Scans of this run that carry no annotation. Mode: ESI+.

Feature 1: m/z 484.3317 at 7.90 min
mz = [311.2953, 312.2983, 89.0605, 267.2662, 133.0844, 109.0994, 177.1139, 481.3645, 482.4116, 95.0795];
rel_int = [999, 275, 145, 100, 92, 57, 56, 53, 52, 47];

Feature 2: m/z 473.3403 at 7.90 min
mz = [311.2946, 312.2986, 89.0602, 177.1081, 133.0867, 171.1411, 227.2022, 97.0998, 90.0617, 83.0855];
rel_int = [999, 323, 213, 157, 136, 89, 80, 74, 48, 43];

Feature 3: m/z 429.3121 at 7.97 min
mz = [311.2953, 427.3588, 89.0585, 133.0854, 227.2049, 171.1357, 312.2961, 177.1094, 135.1210, 221.1248];
rel_int = [999, 281, 256, 244, 205, 173, 166, 143, 120, 94];

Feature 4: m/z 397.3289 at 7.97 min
mz = [397.3320, 311.3040, 145.1022, 224.1447, 377.3458, 311.1886, 187.1516, 113.1324, 244.1773, 291.2468];
rel_int = [999, 197, 158, 89, 84, 82, 74, 71, 71, 68];

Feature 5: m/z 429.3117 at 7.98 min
mz = [311.2947, 166.0846, 177.1080, 120.0793, 369.2990, 267.2652, 165.0973, 188.1130, 89.0651, 85.1034];
rel_int = [999, 207, 188, 152, 102, 91, 88, 65, 60, 58];

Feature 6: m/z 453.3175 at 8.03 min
mz = [453.3227, 313.2901, 312.2867, 283.2798, 89.0591, 387.7362, 184.1771, 332.0405, 95.0814, 237.1847];
rel_int = [999, 84, 82, 75, 73, 57, 56, 54, 52, 52];

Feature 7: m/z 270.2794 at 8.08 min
mz = [270.2802, 174.8220, 169.1203, 268.2637, 111.1188, 211.2088, 244.8590, 253.2683];
rel_int = [999, 54, 40, 40, 31, 29, 25, 25];

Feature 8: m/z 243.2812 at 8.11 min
mz = [134.0715];
rel_int = [999];

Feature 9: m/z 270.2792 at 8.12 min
mz = [270.2813, 83.0835, 97.1033, 98.0961, 110.0942, 171.1758, 85.1002];
rel_int = [999, 101, 100, 63, 52, 44, 41];

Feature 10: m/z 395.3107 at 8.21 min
mz = [395.3116, 393.3533, 393.3226, 161.1279, 129.0696, 195.1247, 203.1745, 253.1583, 348.3179, 269.1932];
rel_int = [999, 147, 113, 105, 96, 96, 93, 93, 79, 76];

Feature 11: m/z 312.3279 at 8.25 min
mz = [312.3257, 95.0887, 152.1086, 187.1542, 233.1201, 93.0677, 199.2406, 310.2336, 310.3098, 144.0997];
rel_int = [999, 47, 26, 25, 24, 23, 22, 21, 18, 17];

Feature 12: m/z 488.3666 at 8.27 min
mz = [485.3751, 133.0867, 177.1115, 89.0585, 351.2007, 123.1180, 477.3330, 325.3096, 337.3048, 222.1423];
rel_int = [999, 992, 970, 927, 891, 521, 507, 456, 355, 319];

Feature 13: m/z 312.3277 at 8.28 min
mz = [312.3258, 156.8817, 125.0982, 99.0459, 309.6929, 270.2802, 292.8803, 293.2384, 257.2246, 102.0905];
rel_int = [999, 34, 29, 27, 26, 25, 24, 24, 22, 21];

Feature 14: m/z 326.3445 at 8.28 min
mz = [326.3402, 286.3148, 145.0491, 284.2929, 126.1388, 163.0582, 85.0309, 309.2431, 97.0281, 324.2062];
rel_int = [999, 183, 104, 104, 99, 88, 82, 82, 77, 71];

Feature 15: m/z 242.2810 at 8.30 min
mz = [242.2836, 85.0865, 209.0128, 182.0844, 86.1044];
rel_int = [999, 95, 71, 63, 51];

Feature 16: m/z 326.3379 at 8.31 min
mz = [324.3235, 151.1467, 287.3266, 173.1324, 212.1929, 324.3644, 109.0280];
rel_int = [999, 708, 646, 500, 479, 395, 354];

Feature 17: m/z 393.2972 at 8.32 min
mz = [393.3015, 391.3628, 81.0703, 137.1375, 308.8636, 85.1008, 166.1023, 199.1714, 135.1043, 163.1447];
rel_int = [999, 142, 106, 90, 72, 68, 65, 61, 59, 59];

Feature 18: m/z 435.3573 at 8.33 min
mz = [98.9844, 98.9685, 133.1014, 197.0131, 414.3641, 267.1687, 312.3038, 362.2785, 433.3165, 199.1833];
rel_int = [999, 137, 131, 123, 112, 109, 103, 103, 103, 95];

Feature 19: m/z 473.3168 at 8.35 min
mz = [361.1935, 417.2558, 473.3210, 305.1302, 249.0668, 418.2620, 362.1930, 471.3249, 250.0701, 325.3100];
rel_int = [999, 579, 561, 493, 343, 175, 158, 78, 76, 58];

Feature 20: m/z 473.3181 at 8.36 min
mz = [361.1931, 473.3199, 249.0666, 417.2567, 305.1310, 362.1949, 418.2585, 306.1324, 173.0361, 250.0682];
rel_int = [999, 754, 527, 514, 469, 198, 186, 162, 106, 96];

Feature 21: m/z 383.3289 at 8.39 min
mz = [383.3329, 381.3206, 381.3458, 81.0728, 303.2134, 122.1015, 295.0055, 207.2040, 247.2358, 287.2352];
rel_int = [999, 125, 101, 68, 68, 66, 66, 62, 62, 58];

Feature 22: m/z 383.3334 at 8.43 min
mz = [383.3289, 381.3298, 338.3398, 200.1528, 205.1716, 93.0707, 252.1554, 262.2608, 97.1001, 175.1135];
rel_int = [999, 193, 124, 107, 99, 96, 91, 91, 88, 88];

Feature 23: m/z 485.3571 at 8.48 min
mz = [485.3600, 311.2931, 483.3707, 337.3023, 87.0446, 409.4019, 482.4216, 176.0899, 172.0803, 85.1001];
rel_int = [999, 737, 219, 135, 132, 100, 100, 97, 89, 84];

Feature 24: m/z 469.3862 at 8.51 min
mz = [469.3883, 466.5374, 467.3310, 467.5361, 467.3886, 449.4067, 466.4599, 174.0300, 386.8526, 254.2143];
rel_int = [999, 219, 188, 139, 31, 19, 16, 15, 14, 13];

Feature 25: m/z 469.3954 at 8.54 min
mz = [466.5366, 467.5376, 467.3357, 467.3765, 367.0399, 87.0424, 263.2171, 408.3190, 89.0588, 442.0016];
rel_int = [999, 845, 535, 105, 55, 54, 51, 51, 48, 48];

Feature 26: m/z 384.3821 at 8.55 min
mz = [384.3799, 382.3538, 382.4343, 125.1262, 149.1296, 368.3604, 97.1001, 185.1299, 248.2488, 324.9634];
rel_int = [999, 116, 100, 88, 85, 85, 77, 77, 77, 77];

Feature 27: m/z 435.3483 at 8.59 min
mz = [98.9835, 433.3276, 435.3453, 194.9964, 153.0567, 221.1195, 251.1658, 155.0067, 148.1184, 284.2678];
rel_int = [999, 157, 141, 103, 84, 82, 79, 76, 67, 67];

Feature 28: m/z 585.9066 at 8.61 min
mz = [227.2010, 345.3503, 309.2772, 583.4155, 585.9097, 583.4584, 199.1364, 228.2039, 582.9056, 583.9300];
rel_int = [999, 130, 128, 128, 123, 116, 109, 105, 82, 78];

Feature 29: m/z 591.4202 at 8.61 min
mz = [591.4241, 588.3858, 227.2014, 339.3244, 588.8874, 311.2952, 589.3818, 87.0421, 366.2670, 228.2062];
rel_int = [999, 885, 743, 634, 576, 509, 393, 174, 149, 146];

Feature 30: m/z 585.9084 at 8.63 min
mz = [227.2013, 585.9067, 583.4238, 228.2042, 311.2934, 309.2812, 199.1324, 583.9303, 117.0882, 255.2327];
rel_int = [999, 223, 142, 117, 111, 92, 73, 73, 64, 63];

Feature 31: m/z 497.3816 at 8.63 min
mz = [494.5672, 495.5695, 497.3803];
rel_int = [999, 477, 298];

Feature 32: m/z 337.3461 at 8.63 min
mz = [337.3489, 81.0681, 109.1029, 236.2466, 95.0849, 288.2773, 87.0415, 153.1631, 127.1310, 304.2987];
rel_int = [999, 181, 118, 100, 93, 83, 80, 80, 70, 70];

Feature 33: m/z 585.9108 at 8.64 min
mz = [227.2004, 585.9060, 583.4419, 311.2898, 228.2065, 255.2302, 199.1725, 309.2752, 310.3072, 191.1801];
rel_int = [999, 289, 120, 104, 86, 64, 57, 53, 50, 43];

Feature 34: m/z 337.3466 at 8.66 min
mz = [337.3508, 81.0677, 293.2953, 109.0979, 249.2499, 319.2299, 85.0626, 173.1308, 184.1665, 223.1429];
rel_int = [999, 239, 85, 80, 78, 74, 67, 65, 65, 63];

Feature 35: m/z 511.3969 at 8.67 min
mz = [511.3991, 508.5466, 509.5489, 142.0251, 509.3860, 340.3314, 89.0579, 509.4836, 175.1295, 243.2151];
rel_int = [999, 333, 121, 44, 24, 22, 18, 17, 17, 16];

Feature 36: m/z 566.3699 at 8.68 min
mz = [566.3724, 227.2017, 563.8906, 564.3931, 564.4411, 282.2854, 283.2671, 309.3271, 228.2012, 117.0903];
rel_int = [999, 530, 187, 104, 96, 90, 90, 89, 83, 76];

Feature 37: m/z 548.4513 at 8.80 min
mz = [227.2007, 199.1665, 171.1392, 255.2309, 228.2077, 210.0856, 378.4153, 429.3741, 200.1737, 166.0921];
rel_int = [999, 880, 633, 385, 340, 167, 161, 161, 148, 135];

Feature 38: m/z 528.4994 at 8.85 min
mz = [528.5011, 510.4934, 511.4910, 270.2772, 271.2772, 117.0931, 526.5283, 256.2615, 252.2672, 226.2625];
rel_int = [999, 401, 295, 212, 107, 104, 96, 95, 93, 83];

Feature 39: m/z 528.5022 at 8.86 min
mz = [528.4987, 510.4866, 511.4926, 270.2788, 492.4802, 252.2702, 526.4595, 238.2570, 253.2733, 95.0882];
rel_int = [999, 632, 255, 208, 172, 149, 70, 65, 61, 58];

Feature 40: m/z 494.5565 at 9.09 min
mz = [98.9837, 435.3627, 267.1733, 116.9931, 457.3435, 436.3627, 492.4214, 264.2737, 435.2513, 89.0613];
rel_int = [999, 269, 234, 93, 71, 70, 70, 68, 52, 49];

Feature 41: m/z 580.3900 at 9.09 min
mz = [580.3877, 255.2344, 227.2021, 578.4927, 183.1182, 215.1397, 577.9187, 95.0843, 185.1284, 102.0617];
rel_int = [999, 249, 168, 115, 113, 112, 108, 104, 101, 97];

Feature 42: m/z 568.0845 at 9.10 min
mz = [310.3122, 282.2792, 565.5656, 566.5686, 299.3064, 175.1332, 311.3154, 117.0901, 327.3367, 283.2783];
rel_int = [999, 982, 707, 366, 213, 208, 204, 199, 190, 156];

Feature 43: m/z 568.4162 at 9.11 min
mz = [310.3103, 282.2771, 565.5661, 566.5714, 175.1321, 117.0927, 311.3150, 309.3267, 283.2811, 233.1779];
rel_int = [999, 968, 946, 540, 300, 264, 227, 214, 210, 178];

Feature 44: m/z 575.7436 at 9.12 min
mz = [175.1331, 117.0901, 186.1254, 233.1746, 572.5291, 255.2323, 573.5218, 282.2807, 227.2020, 215.1432];
rel_int = [999, 765, 553, 553, 471, 340, 328, 312, 278, 222];

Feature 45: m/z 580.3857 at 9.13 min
mz = [580.3886, 227.1995, 255.2308, 215.1465, 577.9164, 175.1347, 273.1866, 81.0328, 331.7445, 326.2964];
rel_int = [999, 425, 252, 224, 210, 191, 131, 126, 121, 112];

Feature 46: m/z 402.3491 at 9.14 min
mz = [402.3505, 177.0910, 137.0582, 138.0666, 311.2930, 400.3838, 136.0500, 150.0914, 191.1042, 115.0555];
rel_int = [999, 605, 379, 265, 243, 158, 120, 81, 71, 59];

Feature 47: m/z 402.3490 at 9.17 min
mz = [402.3498, 137.0578, 177.0902, 138.0668, 136.0511, 400.3775, 178.0959, 311.2935, 205.1153, 150.0647];
rel_int = [999, 281, 264, 123, 89, 78, 48, 43, 39, 39];

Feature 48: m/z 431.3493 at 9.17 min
mz = [98.9835, 431.3514, 429.3705, 165.0906, 167.0707, 151.0764, 177.0883, 193.0842, 429.2828, 163.1090];
rel_int = [999, 559, 507, 388, 351, 144, 106, 80, 76, 70];

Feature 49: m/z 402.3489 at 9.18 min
mz = [402.3482, 137.0589, 177.0890, 400.3771, 136.0522, 311.2940, 138.0685, 107.0480, 150.0662, 97.1011];
rel_int = [999, 391, 312, 217, 165, 136, 105, 47, 45, 38];

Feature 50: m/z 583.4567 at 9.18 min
mz = [581.4412, 583.4563, 581.3799];
rel_int = [999, 543, 56];

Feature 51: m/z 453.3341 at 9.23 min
mz = [453.3324, 187.0348, 98.9836, 450.3975, 205.0516, 147.0618, 435.3482, 215.1138, 241.2603, 338.3473];
rel_int = [999, 898, 172, 169, 139, 65, 63, 52, 43, 39];

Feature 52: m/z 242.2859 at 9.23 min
mz = [85.0989, 135.1120, 180.1754];
rel_int = [999, 538, 365];

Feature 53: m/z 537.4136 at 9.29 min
mz = [537.4172, 282.2813, 198.9098, 283.2813, 284.2959, 316.2512, 312.2494, 281.2923, 517.2790, 255.0970];
rel_int = [999, 242, 123, 122, 116, 100, 73, 70, 62, 56];

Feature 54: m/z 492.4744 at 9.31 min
mz = [98.9839, 236.2362, 435.3673, 109.1038, 264.2707, 89.0624, 116.9937, 165.0941, 155.0033, 490.1784];
rel_int = [999, 419, 279, 195, 178, 159, 130, 130, 123, 123];

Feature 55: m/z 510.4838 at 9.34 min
mz = [508.5808, 492.4779, 508.5507, 236.2381, 494.4913, 264.2649, 493.4768, 242.2512, 252.2669, 490.5042];
rel_int = [999, 782, 674, 491, 201, 195, 191, 172, 160, 150];

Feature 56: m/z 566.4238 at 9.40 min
mz = [165.0916, 282.2787, 310.3116, 429.3740, 166.0968, 550.5226, 264.2706, 430.3749, 309.3272, 328.3348];
rel_int = [999, 179, 165, 133, 105, 83, 82, 51, 44, 42];

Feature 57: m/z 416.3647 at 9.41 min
mz = [416.3643, 151.0749, 191.1069, 152.0786, 177.0895, 150.0691, 205.1229, 123.0794, 135.0781];
rel_int = [999, 583, 153, 109, 80, 77, 37, 30, 26];

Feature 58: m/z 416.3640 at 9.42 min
mz = [416.3635, 151.0748, 150.0668, 191.1064, 152.0809, 205.1243, 177.0899, 206.1214];
rel_int = [999, 617, 126, 113, 57, 54, 44, 35];

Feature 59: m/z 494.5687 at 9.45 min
mz = [494.5663, 98.9835, 435.3569, 492.4113, 268.1810, 492.5585, 267.1707, 336.8034, 470.3995, 492.4780];
rel_int = [999, 271, 52, 23, 19, 17, 16, 15, 14, 14];

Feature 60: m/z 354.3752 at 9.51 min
mz = [354.3718, 207.1326, 275.1988, 266.2837, 298.3151, 325.3596, 284.7456, 199.1469, 254.2007, 284.3011];
rel_int = [999, 96, 96, 85, 85, 82, 73, 68, 62, 62];

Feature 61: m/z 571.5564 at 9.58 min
mz = [552.5365, 571.5544, 284.2955, 534.5206, 266.2861, 550.5207, 553.5335, 554.5487, 285.2989, 302.3034];
rel_int = [999, 697, 637, 433, 304, 239, 218, 155, 134, 131];

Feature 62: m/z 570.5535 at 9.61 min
mz = [570.5471, 552.5330, 284.2951, 553.5374, 266.2841, 534.5211, 550.5234, 285.3035, 568.5301, 302.3038];
rel_int = [999, 504, 268, 204, 184, 136, 110, 84, 83, 82];

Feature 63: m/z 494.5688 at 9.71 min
mz = [494.5675, 98.9827, 267.1743, 435.3681, 187.0355, 417.3397, 123.1192, 238.0536, 435.2724, 435.4093];
rel_int = [999, 163, 53, 49, 26, 24, 23, 23, 23, 23];

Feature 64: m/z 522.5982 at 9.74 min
mz = [522.5999, 520.5761, 508.5055, 87.0561, 479.3160, 461.9671, 183.9946, 165.0938, 256.2658, 154.0859];
rel_int = [999, 61, 57, 48, 40, 37, 36, 35, 35, 31];

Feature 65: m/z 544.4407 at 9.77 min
mz = [544.4365, 232.1349, 255.2384, 279.1445, 199.1672, 124.1185, 309.3305, 136.1217, 541.4626, 247.1587];
rel_int = [999, 146, 132, 87, 75, 73, 73, 68, 68, 64];

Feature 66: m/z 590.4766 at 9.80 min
mz = [590.4802, 587.4179, 117.0926, 587.5114, 588.4141, 587.3663, 319.2727, 572.5392, 163.0777, 231.1987];
rel_int = [999, 166, 91, 89, 82, 73, 66, 64, 60, 60];

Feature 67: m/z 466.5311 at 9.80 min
mz = [466.5332, 421.3646, 119.0494, 387.2541, 449.2790, 405.2682, 107.0871, 289.2872, 159.0771, 280.0884];
rel_int = [999, 76, 67, 61, 53, 51, 48, 48, 44, 42];

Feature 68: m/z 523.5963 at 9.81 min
mz = [523.5967, 508.5107, 270.3149, 252.2637, 271.3165, 469.9207, 508.4252, 302.3064, 97.1005, 98.9867];
rel_int = [999, 318, 181, 152, 90, 77, 77, 75, 71, 71];

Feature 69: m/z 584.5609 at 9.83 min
mz = [584.5641, 566.5535, 298.3103, 548.5428, 582.5483, 567.5709, 567.5432, 564.5359, 268.2722, 280.2992];
rel_int = [999, 497, 297, 182, 131, 130, 128, 112, 111, 90];

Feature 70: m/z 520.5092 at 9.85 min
mz = [264.2682, 520.5121, 252.2681, 265.2708, 282.2860, 502.4962, 517.3320, 236.2360, 266.2742];
rel_int = [999, 724, 169, 159, 134, 82, 66, 57, 44];

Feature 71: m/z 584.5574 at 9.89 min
mz = [584.5615, 566.5542, 280.3028, 298.3093, 567.5523, 548.5486, 549.5294, 340.3166, 233.2255, 299.3127];
rel_int = [999, 573, 390, 362, 173, 162, 114, 105, 94, 92];

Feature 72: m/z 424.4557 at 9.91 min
mz = [424.4499, 422.4330, 377.3241, 254.2493, 164.7942, 223.1237, 422.4063, 200.1995, 381.2332, 242.2524];
rel_int = [999, 103, 62, 60, 51, 51, 46, 41, 41, 34];

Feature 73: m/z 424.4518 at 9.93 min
mz = [424.4531, 200.2031, 85.1006, 407.3058, 133.0920, 130.1250, 242.0699, 381.1183, 228.2279, 256.2661];
rel_int = [999, 133, 37, 26, 20, 19, 18, 18, 15, 15];

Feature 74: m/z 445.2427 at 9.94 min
mz = [445.2438, 443.3285, 399.2329, 407.4501, 141.1265, 184.0678, 341.2086, 442.3605, 249.0396, 431.3258];
rel_int = [999, 257, 117, 117, 112, 87, 81, 81, 73, 73];

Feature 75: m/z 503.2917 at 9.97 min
mz = [501.3504, 500.4747, 396.8528, 458.2767, 247.1716, 122.0691, 399.2333, 489.4679, 177.1119, 451.3078];
rel_int = [999, 786, 680, 638, 617, 595, 574, 553, 489, 489];

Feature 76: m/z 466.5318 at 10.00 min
mz = [466.5295, 85.1017, 146.1025, 245.2290, 110.8690, 242.2887, 464.5215, 199.1990, 405.1371, 454.4071];
rel_int = [999, 129, 102, 89, 87, 77, 77, 74, 69, 59];

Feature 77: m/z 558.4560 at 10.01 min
mz = [558.4542, 556.3631, 556.3997, 556.5258, 311.2891, 165.0930, 313.3003, 125.0907, 203.1194, 435.8449];
rel_int = [999, 455, 356, 300, 277, 225, 220, 192, 178, 178];

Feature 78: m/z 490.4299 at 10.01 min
mz = [207.0964, 165.0923, 487.3490, 473.3925, 208.1035, 474.3949, 487.3134, 149.0938, 206.7633, 223.0606];
rel_int = [999, 958, 846, 805, 500, 479, 469, 459, 387, 377];

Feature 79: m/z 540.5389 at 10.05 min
mz = [540.5325, 522.5250, 520.5066, 284.2971, 256.2618, 523.5356, 264.2732, 282.2808, 537.5912, 524.5499];
rel_int = [999, 482, 439, 417, 382, 302, 288, 242, 232, 159];

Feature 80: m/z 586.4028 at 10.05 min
mz = [584.5696, 566.5462, 567.5543, 586.4107, 311.2953, 298.3098, 268.2993, 312.3046, 583.3797, 280.2961];
rel_int = [999, 475, 335, 322, 283, 273, 163, 160, 137, 133];

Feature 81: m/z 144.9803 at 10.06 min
mz = [121.9658, 131.9607, 144.9799];
rel_int = [999, 397, 342];

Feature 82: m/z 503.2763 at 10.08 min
mz = [503.2820, 501.3409, 501.4443, 236.9671, 388.7598, 233.1813, 378.3156, 80.9487, 204.1417, 500.4968];
rel_int = [999, 254, 220, 169, 132, 112, 108, 91, 91, 91];

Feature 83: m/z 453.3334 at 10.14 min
mz = [453.3301, 187.0375, 99.0809, 435.3705, 98.9836, 157.9040, 177.1078, 450.4060, 451.1856, 451.4039];
rel_int = [999, 179, 132, 100, 91, 76, 67, 62, 62, 62];

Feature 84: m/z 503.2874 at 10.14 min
mz = [501.4252, 501.3026, 415.2307, 457.2746, 139.1459, 501.5248, 500.2277, 501.3647, 87.0425, 267.1801];
rel_int = [999, 853, 749, 708, 666, 583, 562, 541, 479, 458];

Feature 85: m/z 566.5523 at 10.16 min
mz = [566.5547, 548.5361, 549.5480, 284.2931, 266.2823, 282.2745, 254.2956, 262.2476, 324.2849, 530.5461];
rel_int = [999, 394, 326, 321, 287, 236, 115, 115, 115, 113];

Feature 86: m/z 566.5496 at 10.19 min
mz = [566.5455, 284.2939, 548.5419, 549.5447, 266.2869, 310.3082, 563.5205, 282.2812, 302.3048, 254.2839];
rel_int = [999, 629, 556, 454, 355, 288, 282, 186, 181, 157];

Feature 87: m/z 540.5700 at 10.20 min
mz = [522.5256, 284.2955, 266.2821, 256.2622, 285.2974, 523.5270, 538.5506, 504.5241, 303.3020, 240.2652];
rel_int = [999, 834, 602, 570, 431, 280, 237, 156, 122, 120];

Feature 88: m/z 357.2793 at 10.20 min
mz = [357.2749, 355.2386, 189.1557, 207.1882, 173.1311, 175.1521, 207.1356, 209.1559, 247.1705, 340.2734];
rel_int = [999, 190, 132, 127, 92, 92, 90, 84, 84, 84];

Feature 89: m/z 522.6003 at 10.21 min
mz = [522.5979, 520.4114, 389.2491, 228.2407, 384.6781, 377.3429, 429.1985, 205.1360, 270.2746, 520.8572];
rel_int = [999, 33, 22, 19, 17, 16, 16, 15, 15, 15];

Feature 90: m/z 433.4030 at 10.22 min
mz = [98.9840, 433.3990, 116.9945, 431.3401, 85.0291, 431.2176, 431.8961, 145.1001, 430.3733, 207.1001];
rel_int = [999, 350, 310, 196, 134, 117, 102, 96, 85, 79];

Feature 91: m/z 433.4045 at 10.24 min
mz = [98.9847, 433.4050, 121.0981, 167.0719, 81.0709, 415.3920, 110.0717, 431.2697, 107.0870, 431.3513];
rel_int = [999, 795, 201, 135, 121, 89, 80, 80, 75, 69];

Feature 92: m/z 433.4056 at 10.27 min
mz = [98.9849, 433.4100, 415.2436, 85.0295, 168.1419, 197.0094, 431.3983, 151.0819, 133.0905, 333.1545];
rel_int = [999, 349, 184, 141, 104, 104, 104, 94, 90, 90];

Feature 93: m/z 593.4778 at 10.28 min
mz = [593.4713, 590.4397, 299.0602, 591.9246, 591.3480, 169.0732, 356.0647, 255.1535, 559.3475, 273.0865];
rel_int = [999, 56, 55, 53, 49, 32, 32, 31, 31, 29];

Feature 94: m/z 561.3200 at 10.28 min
mz = [561.3235, 559.3796, 515.3170, 559.3224, 359.7463, 165.0941, 546.5222, 559.4772, 256.1011, 559.1921];
rel_int = [999, 735, 105, 91, 82, 78, 76, 76, 58, 58];

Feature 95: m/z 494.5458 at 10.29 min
mz = [435.3469, 233.2313, 379.7904, 491.3171, 210.1147, 270.3144, 233.1451, 283.2658, 300.8264, 416.2340];
rel_int = [999, 976, 883, 883, 743, 674, 651, 651, 604, 558];

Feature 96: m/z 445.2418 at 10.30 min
mz = [445.2437, 443.2952, 443.3303, 123.1156, 443.2576, 399.2443, 341.1951, 139.0666, 399.1996, 305.2819];
rel_int = [999, 301, 283, 122, 119, 94, 85, 79, 79, 73];

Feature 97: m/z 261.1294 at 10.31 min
mz = [261.1325, 149.1301, 247.0353, 200.2030];
rel_int = [999, 118, 85, 53];

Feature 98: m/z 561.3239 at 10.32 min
mz = [561.3245, 559.3882, 559.5248, 558.4552, 310.8882, 516.3365, 517.4396, 473.2538, 557.4316, 558.3804];
rel_int = [999, 675, 196, 152, 125, 114, 101, 84, 79, 79];

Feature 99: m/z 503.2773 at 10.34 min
mz = [503.2778, 501.3616, 457.2923, 165.0940, 501.0145, 197.1186, 145.1019, 447.3932, 443.0042, 501.2682];
rel_int = [999, 194, 184, 116, 109, 105, 92, 92, 85, 82];

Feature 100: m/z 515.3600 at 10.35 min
mz = [175.1393, 323.1874, 470.2942, 287.0695, 196.1115, 442.4539, 475.1850, 207.0263, 391.1654, 513.4584];
rel_int = [999, 815, 736, 684, 657, 657, 605, 579, 579, 579];

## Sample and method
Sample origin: Homo sapiens
MS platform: maXis
Study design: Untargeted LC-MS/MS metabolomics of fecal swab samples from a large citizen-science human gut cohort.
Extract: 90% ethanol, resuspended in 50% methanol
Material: feces
Project: AmericanGut3K dataset
Accession: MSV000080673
